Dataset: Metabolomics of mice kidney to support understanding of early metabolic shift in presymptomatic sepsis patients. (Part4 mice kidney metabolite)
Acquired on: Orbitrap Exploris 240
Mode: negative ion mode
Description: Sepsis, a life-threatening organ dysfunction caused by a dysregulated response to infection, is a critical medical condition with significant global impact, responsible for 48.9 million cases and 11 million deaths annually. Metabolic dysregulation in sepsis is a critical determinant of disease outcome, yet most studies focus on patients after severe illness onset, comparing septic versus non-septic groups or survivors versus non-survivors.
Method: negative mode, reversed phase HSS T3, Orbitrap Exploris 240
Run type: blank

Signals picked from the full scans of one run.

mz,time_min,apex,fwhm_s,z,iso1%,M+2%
195.904,1.25,1.3e5,5,1,11,-
205.932,1.25,8.5e4,4,-,-,-
194.990,1.25,8.4e4,5,-,-,-
184.879,1.25,5.1e4,4,-,-,-
148.984,1.25,5.0e4,4,-,-,-
194.907,1.25,4.0e4,7,-,-,-
151.914,1.25,4.0e4,4,-,-,-
221.852,1.25,3.0e4,5,-,-,-
223.849,1.25,2.9e4,5,-,-,-
146.931,1.27,3.8e4,10,-,-,-
162.893,1.30,3.7e4,7,-,-,-
129.867,1.31,1.2e5,7,-,-,-
213.873,1.31,9.4e4,7,-,-,-
158.908,1.31,4.5e4,9,-,-,-
656.715,1.32,9.3e4,8,-,-,-
303.913,1.32,8.0e4,7,-,-,-
220.909,1.32,6.5e4,8,-,-,-
461.795,1.32,5.4e4,14,-,-,-
238.875,1.33,1.3e5,7,-,-,-
293.885,1.33,1.0e5,7,-,-,-
248.904,1.33,9.7e4,7,-,-,-
143.884,1.33,9.2e4,7,-,-,-
123.878,1.33,8.8e4,7,-,-,-
148.879,1.33,8.7e4,8,-,-,-
275.919,1.33,8.5e4,7,-,-,-
265.890,1.33,8.2e4,7,-,-,-
352.853,1.33,7.7e4,13,-,-,-
252.916,1.33,7.2e4,7,-,-,-
145.881,1.33,6.4e4,7,-,-,-
283.856,1.33,5.9e4,7,-,-,-
226.900,1.33,5.9e4,8,-,-,-
228.846,1.33,5.6e4,8,-,-,-
210.879,1.33,5.6e4,7,-,-,-
242.887,1.33,5.2e4,7,-,-,-
136.902,1.33,5.2e4,7,1,18,21
240.872,1.33,4.5e4,7,-,-,-
157.863,1.33,3.9e4,7,-,-,-
285.853,1.33,3.8e4,7,-,-,-
295.882,1.33,3.4e4,7,-,-,-
267.887,1.33,3.4e4,7,-,-,-
